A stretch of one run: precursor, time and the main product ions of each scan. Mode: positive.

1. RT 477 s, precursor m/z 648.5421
strong (>30%): 117.0903 227.1997 648.5392
medium (5-30%): 115.1093 175.1326 199.1712 228.1998 233.1729 255.2320 264.2691 283.2665 311.2924 393.3741
weak (<5%): 75.0423 115.0738 118.0910 173.1453 291.2180

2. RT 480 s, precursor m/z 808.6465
strong (>30%): 171.1370 227.1990 255.2308 311.2943 808.6509
medium (5-30%): 172.1412 228.2019 283.2609 312.2986
weak (<5%): 199.1701 256.2337

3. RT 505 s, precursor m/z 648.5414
strong (>30%): 227.2001 255.2314
medium (5-30%): 228.2030 256.2354 648.5405
weak (<5%): 283.2613

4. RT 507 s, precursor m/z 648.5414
strong (>30%): 227.1999 255.2309
medium (5-30%): 199.1680 228.2030 256.2333 283.2627 648.5404

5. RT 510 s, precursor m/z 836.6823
strong (>30%): 227.1994 836.6828
medium (5-30%): 228.2034 255.2308 283.2621 284.2646 309.2776 310.2813 834.6672
weak (<5%): 256.2310 311.2885 339.3224 832.5866

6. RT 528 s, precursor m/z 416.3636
strong (>30%): 151.0745 416.3645
medium (5-30%): 123.0791 150.0659 152.0793 177.0903 191.1056
weak (<5%): 122.0732 135.0790 205.1216 414.3706

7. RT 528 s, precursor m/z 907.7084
strong (>30%): 227.1997 255.2318 283.2619 311.2938
medium (5-30%): 228.2036 256.2352 312.2982
weak (<5%): 284.2657

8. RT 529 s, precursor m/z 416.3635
strong (>30%): 151.0742 416.3634
medium (5-30%): 123.0787 150.0660 152.0792 177.0891 191.1056
weak (<5%): 122.0712 205.1215

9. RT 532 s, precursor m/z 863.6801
strong (>30%): 227.1995 255.2305 283.2617 311.2931
medium (5-30%): 228.2021 256.2337 284.2647 312.2961

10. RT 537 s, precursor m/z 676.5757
strong (>30%): 227.1994 255.2318 283.2633
medium (5-30%): 199.1690 228.2031 256.2357 284.2672 311.2937 676.5751
weak (<5%): 87.0426 425.2805

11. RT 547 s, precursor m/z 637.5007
strong (>30%): 637.5016
medium (5-30%): 227.1977 309.2747 357.2783
weak (<5%): 114.0681 149.0974 161.1317 175.1518 194.1092 203.1821 264.2670 283.2624 310.2787 311.2881 358.2760 620.6006 635.3900 635.6701

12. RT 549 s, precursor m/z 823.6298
strong (>30%): 823.6282
medium (5-30%): 820.6890 821.6915
weak (<5%): 117.0892 227.1990 255.2320 256.2403 283.2628 309.2796 310.2845 311.2983 541.3713 595.4196 819.6692

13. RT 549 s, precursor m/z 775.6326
strong (>30%): 227.2000 255.2305 283.2632 311.2946
medium (5-30%): 228.2034 256.2328 284.2654 312.2968

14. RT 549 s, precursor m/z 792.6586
strong (>30%): 227.2005 255.2319 283.2650 311.2948 792.6572
medium (5-30%): 228.2065 256.2388 284.2665 312.2997 313.3003
weak (<5%): 197.0832 597.4351

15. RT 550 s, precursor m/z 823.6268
strong (>30%): 823.6279
medium (5-30%): 820.6942
weak (<5%): 227.1961 255.2323 256.2407 309.2772 310.2876 311.2886 312.3033 541.3718 819.6856 821.6904

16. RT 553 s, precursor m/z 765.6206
strong (>30%): 765.6215
weak (<5%): 283.2657 284.2651 311.2927 312.2967

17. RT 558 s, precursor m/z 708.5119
strong (>30%): 495.2662 663.4509 664.4559
medium (5-30%): 251.0458 307.1078 327.0755 383.1379 439.2032 440.2039 496.2655 551.3226 552.3303 607.3944 608.3943 665.4565 708.5070
weak (<5%): 147.1157 384.1393

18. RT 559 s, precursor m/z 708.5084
strong (>30%): 327.0790 439.2005 495.2672 496.2672 663.4504 664.4569
medium (5-30%): 251.0469 328.0858 363.1783 383.1396 384.1455 440.2112 497.2598 551.3329 607.3806 608.3930 665.4534 708.5052

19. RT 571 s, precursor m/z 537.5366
strong (>30%): 281.2948 282.2795 299.3068 537.5370
medium (5-30%): 283.2837 300.3148
weak (<5%): 119.0858 284.2893 519.5292

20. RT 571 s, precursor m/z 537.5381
strong (>30%): 281.2974 282.2804 299.3065 537.5358
medium (5-30%): 283.2851 300.3094
weak (<5%): 271.2882 282.0308 284.2749 310.3111 327.3303

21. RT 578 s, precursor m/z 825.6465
strong (>30%): 825.6442
weak (<5%): 123.1200 255.2294 266.1936 283.2628 284.2647 311.3024 313.3054 582.8535 821.6999 823.5734

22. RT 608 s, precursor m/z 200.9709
strong (>30%): 177.9575 200.9733
medium (5-30%): 124.9408 128.1381 130.9411 132.9562 146.9588 154.9558 155.9749 156.9815 157.9763 158.9745 159.9456 159.9672 169.9437 175.9949 176.9749 182.9612

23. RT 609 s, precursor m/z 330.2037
strong (>30%): 124.0857 207.1222
medium (5-30%): 111.0798 125.0707 148.0839 149.0722 165.1115 190.1090 228.0450 230.1412 236.8777 263.0786 273.1306 291.8555 309.9052
weak (<5%): 166.1179 178.0856 245.9537

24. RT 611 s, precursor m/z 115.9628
strong (>30%): 74.9362 92.9473 110.9567 115.9622
medium (5-30%): 76.9318 91.9628 93.9541 94.9535 102.9403

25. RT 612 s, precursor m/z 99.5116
strong (>30%): 88.0062 97.0083
medium (5-30%): 96.0106 98.0043
weak (<5%): 74.9348

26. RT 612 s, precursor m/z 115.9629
strong (>30%): 74.9367 92.9474 115.9624
medium (5-30%): 110.9578
weak (<5%): 91.9623 102.9513 112.9620

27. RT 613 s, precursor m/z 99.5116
strong (>30%): 88.0025 97.0075
medium (5-30%): 87.0018 96.0082 98.0075
weak (<5%): 80.9894

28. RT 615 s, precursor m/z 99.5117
strong (>30%): 87.0030 96.0088 97.0093
medium (5-30%): 77.9984 88.0043 98.0070
weak (<5%): 90.9459

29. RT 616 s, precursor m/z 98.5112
strong (>30%): 87.0045 96.0087 97.0086
medium (5-30%): 76.9950 84.0058 86.0042 95.0124

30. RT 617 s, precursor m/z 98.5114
strong (>30%): 87.0038 96.0093
medium (5-30%): 81.9998

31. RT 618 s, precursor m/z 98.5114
strong (>30%): 87.0040 96.0088
medium (5-30%): 95.0103
weak (<5%): 86.0081 93.9048 95.9049 96.0607

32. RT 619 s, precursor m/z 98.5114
strong (>30%): 87.0033 96.0078
medium (5-30%): 86.0054 87.1079 90.9462 95.0143 97.0044

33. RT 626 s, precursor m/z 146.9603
strong (>30%): 146.9618
medium (5-30%): 90.9428 107.9493 115.9461 119.0639 125.9553 128.9486 135.9722
weak (<5%): 91.0050 114.9713

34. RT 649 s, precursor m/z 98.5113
strong (>30%): 96.0081
medium (5-30%): 86.0055 87.0027 88.0202 95.0110

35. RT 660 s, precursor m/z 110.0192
strong (>30%): 87.0029 96.0083 105.0149
medium (5-30%): 86.0043 86.9552 90.9463 95.0101 95.9336 97.0089 99.0102 106.0132 110.0173
weak (<5%): 107.9843

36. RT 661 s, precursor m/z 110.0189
strong (>30%): 87.0043 96.0089 105.0132
medium (5-30%): 77.9960 86.0066 90.9457 95.0110 97.0130 98.0095 99.0138 100.0244 101.8741 108.0160

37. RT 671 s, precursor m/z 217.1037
strong (>30%): 217.1049
medium (5-30%): 120.0280 131.9814 133.9245 169.9464 174.9517 210.9545

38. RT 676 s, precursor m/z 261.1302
strong (>30%): 261.1321
medium (5-30%): 84.9579 87.0427 118.9389 155.0689 155.1357 184.9729 233.9085 237.9435 254.8947 255.8939
weak (<5%): 172.9451

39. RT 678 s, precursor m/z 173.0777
strong (>30%): 90.9034 167.9524 173.0753
medium (5-30%): 85.0609 85.9444 92.8981 107.9508 129.0186 131.9303 131.9725 132.0012 133.9234 137.0317 148.9732 149.9353 150.0100

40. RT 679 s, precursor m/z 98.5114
strong (>30%): 87.0039 96.0087
medium (5-30%): 92.0023 95.0087
weak (<5%): 86.0039

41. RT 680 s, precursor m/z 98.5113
strong (>30%): 87.0040 96.0087
medium (5-30%): 86.0042 90.9448 95.0085

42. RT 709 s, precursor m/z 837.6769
strong (>30%): 837.6798
medium (5-30%): 311.2945 312.2973
weak (<5%): 131.0741 175.1328 189.1635 200.1278 213.1472 228.1994 313.2970 400.4006 515.1336 687.0761 816.6572 823.1479 833.5588 833.7256 835.4809

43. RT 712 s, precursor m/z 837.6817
strong (>30%): 837.6797
medium (5-30%): 311.2938 312.2990
weak (<5%): 95.0833 111.1143 129.0708 179.1897 287.2705 297.2486 313.3003 399.3890 400.3971 553.4015 833.7274 834.5837 834.7281 835.5294 836.0275

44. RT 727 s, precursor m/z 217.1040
strong (>30%): 217.1012
medium (5-30%): 111.1145 198.1855 199.0611 215.0852

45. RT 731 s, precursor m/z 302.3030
strong (>30%): 302.3044
medium (5-30%): 88.0758 163.9284 205.1987 285.2913

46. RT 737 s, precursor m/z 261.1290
strong (>30%): 261.1282
medium (5-30%): 87.0440 259.1142
weak (<5%): 229.1306

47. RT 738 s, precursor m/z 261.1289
strong (>30%): 261.1302
medium (5-30%): 226.8738 236.8751 259.1176

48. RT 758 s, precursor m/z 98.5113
strong (>30%): 96.0084 98.5092
medium (5-30%): 86.0048 87.0045 87.4744 96.2915 96.5101

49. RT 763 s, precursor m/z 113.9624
strong (>30%): 90.9468 113.9619
medium (5-30%): 89.9511 92.9456 99.0046 100.9437 108.0109 108.9573
weak (<5%): 89.9971 102.0060 102.9521

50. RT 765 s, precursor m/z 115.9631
strong (>30%): 74.9362 92.9470 115.9622
medium (5-30%): 92.0001 92.9972 101.0036 101.9373 110.9585 113.0320
weak (<5%): 102.9397 107.9391

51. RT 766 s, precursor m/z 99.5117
strong (>30%): 87.0034 96.0075 97.0090
medium (5-30%): 77.9987 87.0569 88.0054 89.0036 98.0051
weak (<5%): 89.9475

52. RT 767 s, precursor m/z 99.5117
strong (>30%): 87.0038 88.0037 96.0085 97.0086
medium (5-30%): 87.9676 96.9436 97.1008 98.0079
weak (<5%): 92.9841

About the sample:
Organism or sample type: Homo sapiens
Acquired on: maXis
Study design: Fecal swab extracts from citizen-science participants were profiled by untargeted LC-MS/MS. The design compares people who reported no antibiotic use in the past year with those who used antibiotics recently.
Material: feces (swab extract)
Method: RP C18 LC-MS/MS positive, maXis qTOF
Extract: 90% ethanol
Dataset: AMG 500 antibiotics 09222016
